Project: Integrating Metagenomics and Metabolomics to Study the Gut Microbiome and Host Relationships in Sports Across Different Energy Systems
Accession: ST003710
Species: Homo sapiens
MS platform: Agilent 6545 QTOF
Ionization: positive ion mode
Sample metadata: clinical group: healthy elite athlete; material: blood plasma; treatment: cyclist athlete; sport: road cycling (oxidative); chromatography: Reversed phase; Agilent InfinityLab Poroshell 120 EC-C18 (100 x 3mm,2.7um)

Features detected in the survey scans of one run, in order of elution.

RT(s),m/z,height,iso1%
809,122.054,1.4e3,-
809,288.254,1.3e3,-
809,271.319,1.1e3,-
809,922.469,1.1e3,-
809,771.571,1.1e3,-
810,503.334,4.7e3,-
810,95.086,2.7e3,-
810,463.343,2.2e3,-
810,177.127,1.6e3,-
810,59.930,1.6e3,-
810,522.355,1.1e3,-
810,826.547,1.1e3,-
810,332.350,1.1e3,-
811,572.369,4.1e3,26
811,157.122,3.1e3,-
811,97.065,2.8e3,-
811,55.054,2.4e3,-
811,781.589,2.2e3,-
811,287.222,2.1e3,-
811,245.175,1.7e3,-
811,818.548,1.7e3,-
811,716.522,1.3e3,-
811,261.221,1.3e3,-
811,703.617,1.3e3,-
811,101.949,1.2e3,-
811,299.259,1.1e3,-
812,688.522,3.9e3,35
812,97.101,3.0e3,-
812,101.060,2.5e3,-
812,107.086,2.3e3,-
812,167.107,2.0e3,-
812,163.075,1.9e3,-
812,149.096,1.8e3,-
812,886.495,1.7e3,-
812,150.027,1.6e3,-
812,203.128,1.6e3,-
812,131.086,1.2e3,-
812,480.335,1.1e3,-
813,617.473,2.7e3,43
813,736.522,2.4e3,-
813,811.558,1.9e3,-
813,177.112,1.7e3,-
813,701.559,1.3e3,-
813,890.498,1.2e3,-
813,764.562,1.2e3,-
813,431.393,1.1e3,-
814,644.495,4.3e3,-
814,228.233,3.9e3,-
814,282.279,3.0e3,-
814,105.033,2.3e3,-
814,102.955,1.8e3,-
814,98.971,1.4e3,-
814,519.404,1.2e3,-
815,505.350,3.7e3,-
815,450.319,2.4e3,-
815,579.221,1.9e3,-
815,114.092,1.6e3,-
816,199.170,4.7e3,-
816,692.495,1.7e3,-
816,274.180,1.6e3,-
816,212.237,1.3e3,-
816,133.101,1.3e3,-
817,600.470,6.9e3,26
817,886.533,1.1e3,-
817,485.324,1.1e3,-
818,648.469,2.4e3,-
818,344.317,2.0e3,-
818,922.462,1.6e3,-
818,602.430,1.3e3,-
818,117.935,1.2e3,-
818,812.561,1.2e3,-
818,771.638,1.1e3,-
819,62.929,1.5e3,-
819,377.160,1.5e3,-
819,81.070,1.1e3,-
819,731.544,1.1e3,-
820,556.442,6.3e3,43
820,574.265,2.5e3,39
820,604.442,2.2e3,-
820,502.330,1.9e3,-
820,678.507,1.5e3,-
820,672.490,1.4e3,-
820,811.532,1.3e3,-
820,115.964,1.3e3,-
820,848.558,1.2e3,-
820,865.490,1.2e3,-
820,903.488,1.2e3,-
821,820.527,5.2e3,-
821,532.375,4.1e3,37
821,531.366,1.3e3,-
821,149.035,1.2e3,-
821,679.508,1.2e3,-
822,512.415,6.5e3,37
822,580.416,3.0e3,37
822,798.596,1.8e3,60
822,530.358,1.4e3,-
822,459.307,1.1e3,-
823,561.414,3.8e3,-
823,139.003,2.7e3,-
823,344.261,1.8e3,-
823,811.560,1.7e3,-
823,298.365,1.7e3,-
823,141.114,1.6e3,-
823,560.416,1.5e3,-
823,923.491,1.2e3,-
824,468.390,7.1e3,29
824,399.327,4.7e3,-
824,425.215,4.6e3,-
824,185.081,2.9e3,-
824,129.018,2.9e3,-
824,489.356,1.9e3,-
824,890.526,1.5e3,-
824,111.008,1.4e3,-
824,97.065,1.2e3,-
824,850.549,1.1e3,-
825,376.319,6.1e3,24
825,481.351,4.5e3,-
825,558.404,3.4e3,66
825,451.363,2.6e3,-
825,339.271,2.2e3,-
825,816.640,2.1e3,-
825,380.315,1.9e3,-
825,429.335,1.6e3,-
825,577.483,1.5e3,-
825,485.324,1.4e3,-
825,628.464,1.0e3,-
825,839.637,1.0e3,-
826,424.364,5.3e3,26
826,407.338,4.4e3,-
826,319.301,3.7e3,-
826,536.390,3.5e3,69
826,386.382,2.2e3,-
826,383.205,1.8e3,-
826,230.248,1.4e3,-
826,707.598,1.2e3,-
826,198.185,1.2e3,-
827,538.388,6.8e3,33
827,319.285,4.1e3,-
827,781.592,2.2e3,-
827,297.242,2.0e3,-
827,800.539,1.6e3,-
827,809.713,1.4e3,-
827,429.319,1.4e3,-
827,195.122,1.3e3,-
827,151.096,1.2e3,-
827,764.524,1.2e3,-
827,722.533,1.2e3,-
827,924.486,1.2e3,-
827,720.591,1.1e3,-
828,386.233,5.7e3,-
828,391.189,2.1e3,-
828,838.555,1.9e3,-
828,431.352,1.5e3,-
828,163.112,1.4e3,-
828,823.539,1.4e3,-
828,205.122,1.4e3,-
829,663.372,7.3e3,56
829,514.378,3.4e3,67
829,744.555,1.7e3,-
829,627.536,1.4e3,-
829,593.475,1.3e3,-
829,149.132,1.2e3,-
829,800.670,1.1e3,-
829,787.527,1.1e3,-
829,132.102,1.1e3,-
830,597.510,1.8e3,-
830,604.442,1.6e3,-
830,858.496,1.3e3,-
830,165.055,1.2e3,-
830,916.517,1.0e3,-
831,794.524,2.3e3,-
831,406.330,2.1e3,-
831,785.711,1.4e3,-
831,860.523,1.1e3,-
832,281.248,5.8e3,-
832,492.365,3.1e3,-
832,883.497,2.0e3,-
832,121.072,1.4e3,-
832,485.382,1.3e3,-
833,388.395,7.5e3,36
833,507.367,5.7e3,-
833,478.330,3.8e3,-
833,746.598,3.1e3,-
833,282.251,2.0e3,-
833,788.555,1.5e3,-
833,614.484,1.4e3,-
833,799.605,1.3e3,-
833,764.560,1.2e3,-
833,804.662,1.1e3,-
834,300.290,7.0e3,-
834,523.247,3.6e3,-
834,920.454,2.4e3,78
834,508.276,1.8e3,-
834,678.508,1.3e3,-
834,922.473,1.2e3,-
834,725.555,1.2e3,-
835,787.661,5.3e3,-
835,116.972,3.8e3,-
835,467.372,2.1e3,-
835,485.345,1.6e3,-
835,755.603,1.3e3,-
835,448.350,1.2e3,-
836,905.482,4.3e3,-
836,465.358,2.4e3,39
836,750.500,2.4e3,-
836,59.931,1.8e3,-
836,792.639,1.5e3,-
836,726.550,1.2e3,-
836,575.504,1.1e3,-
836,912.518,1.0e3,-
837,718.575,1.8e3,69
837,114.091,1.6e3,-
837,771.572,1.5e3,-
837,312.364,1.4e3,-
837,561.487,1.4e3,-
837,865.520,1.3e3,-
837,524.451,1.2e3,-
837,764.593,1.2e3,-
837,751.553,1.2e3,-
837,559.473,1.1e3,-
837,762.220,1.1e3,-
837,855.582,1.1e3,-
837,773.648,1.0e3,-
837,902.486,1.0e3,-
837,536.407,5.7e3,29
837,797.588,2.8e3,-
837,848.551,2.0e3,-
837,273.185,1.8e3,-
837,789.675,1.5e3,-
837,122.054,1.4e3,-
837,854.463,1.4e3,-
837,223.169,1.1e3,-
837,867.540,1.1e3,-
838,904.478,6.6e3,-
838,706.475,2.8e3,-
838,479.371,2.6e3,-
838,799.538,2.2e3,-
838,579.499,2.0e3,-
838,907.496,1.9e3,-
838,770.510,1.8e3,-
838,299.258,1.7e3,-
838,253.253,1.7e3,-
838,931.497,1.5e3,-
838,298.367,1.4e3,-
838,828.553,1.3e3,-
838,815.631,1.3e3,-
838,121.040,1.2e3,-
838,807.630,1.2e3,-
838,863.512,1.2e3,85
838,431.392,1.1e3,-
838,473.364,1.0e3,-
839,754.573,2.1e3,-
839,817.592,1.8e3,-
839,909.510,1.8e3,-
839,896.453,1.7e3,-
839,835.661,1.6e3,56
839,932.504,1.5e3,-
839,888.505,1.5e3,-
839,946.469,1.2e3,-
839,441.298,1.2e3,-
839,911.514,1.2e3,-
840,450.320,4.9e3,-
840,428.337,3.1e3,-
840,429.339,2.2e3,-
840,158.154,1.8e3,-
840,277.216,1.3e3,-
840,779.541,1.2e3,-
840,139.003,1.1e3,-
841,501.394,1.5e3,-
841,346.009,1.3e3,-
841,771.640,1.2e3,-
842,165.091,1.7e3,-
842,718.596,1.5e3,-
843,77.039,7.5e3,-
843,107.086,7.5e3,-
843,169.086,5.7e3,-
843,81.070,5.5e3,-
843,587.216,5.4e3,-
843,135.080,5.2e3,-
843,99.081,4.5e3,-
843,187.097,4.3e3,-
843,251.128,4.3e3,-
843,69.034,4.1e3,-
843,123.080,4.0e3,-
843,247.133,3.7e3,-
843,187.112,3.2e3,-
843,107.049,3.0e3,-
843,221.117,3.0e3,-
843,544.363,3.0e3,-
843,83.086,2.8e3,-
843,102.092,2.8e3,-
843,625.399,2.7e3,-
843,143.107,2.7e3,-
843,543.345,2.4e3,-
843,662.449,2.2e3,-
843,117.091,2.1e3,-
843,150.112,1.9e3,-
843,60.045,1.9e3,-
843,370.332,1.7e3,-
843,587.456,1.3e3,-
843,195.122,1.1e3,-
844,141.091,4.8e3,-
844,85.029,4.3e3,-
844,57.070,4.3e3,-
844,718.568,2.3e3,-
844,115.039,2.3e3,-
844,74.938,1.7e3,-
844,83.050,1.6e3,-
844,118.098,1.5e3,-
844,129.070,1.3e3,-
844,499.405,1.1e3,-
845,171.126,5.0e3,-
845,746.567,4.2e3,43
845,118.967,2.1e3,-
845,71.086,1.3e3,-
846,297.083,7.2e3,-
846,225.043,5.9e3,-
846,520.315,1.7e3,-
846,479.334,1.6e3,-
847,618.422,3.0e3,-
847,584.488,1.8e3,-
847,922.462,1.1e3,-
848,281.248,6.1e3,-
848,702.538,3.8e3,-
848,717.555,2.5e3,-
848,299.259,1.9e3,-
848,757.671,1.2e3,-
848,79.938,1.2e3,-
848,755.586,1.2e3,-
849,481.351,6.9e3,-
849,344.263,2.9e3,-
849,567.463,1.6e3,-
849,393.321,1.6e3,-
849,271.319,1.4e3,-
849,102.955,1.2e3,-
849,799.545,1.2e3,-
849,106.087,1.1e3,-
850,905.482,4.2e3,-
850,383.204,2.1e3,-
850,788.553,1.5e3,-
850,163.075,1.4e3,-
850,150.027,1.2e3,-
850,801.680,1.2e3,-
850,719.588,1.1e3,-
850,753.567,1.1e3,-
851,658.511,5.2e3,50
851,251.047,4.3e3,-
851,121.064,3.9e3,-
851,574.396,2.8e3,55
851,615.489,2.5e3,-
851,425.364,1.6e3,-
851,689.560,1.3e3,-
852,282.052,7.1e3,-
852,445.120,7.1e3,-
852,374.304,6.8e3,-
852,207.033,6.0e3,-
852,355.071,5.3e3,-
852,149.045,4.2e3,-
852,485.112,2.8e3,-
852,389.341,2.4e3,-
852,769.644,1.8e3,-
852,589.445,1.3e3,-
852,621.500,1.2e3,-
853,501.395,7.4e3,43
853,279.232,7.2e3,-
853,335.295,6.7e3,29
853,100.957,5.9e3,-
853,77.941,5.2e3,-
853,352.339,3.3e3,-
853,352.356,2.6e3,-
853,134.105,2.0e3,-
853,283.264,1.7e3,-
853,864.491,1.7e3,-
853,720.590,1.6e3,-
853,485.379,1.6e3,-
853,556.442,1.3e3,-
853,137.132,1.3e3,-
853,902.484,1.2e3,-
853,751.546,1.2e3,-
854,614.484,6.3e3,-
854,177.128,1.3e3,-
855,400.249,4.4e3,-
855,205.123,2.1e3,-
855,568.477,1.9e3,-
855,597.509,1.8e3,-
855,309.203,1.5e3,-
855,726.550,1.2e3,-
855,631.483,1.2e3,-
856,508.276,7.4e3,-
856,570.458,5.3e3,44
856,314.270,3.8e3,-
856,399.252,1.9e3,-
856,530.368,1.8e3,-
856,272.222,1.7e3,-
856,115.964,1.6e3,-
857,489.356,6.4e3,-
857,263.237,5.5e3,-
857,281.248,4.7e3,-
857,904.527,1.5e3,-
857,253.253,1.4e3,-
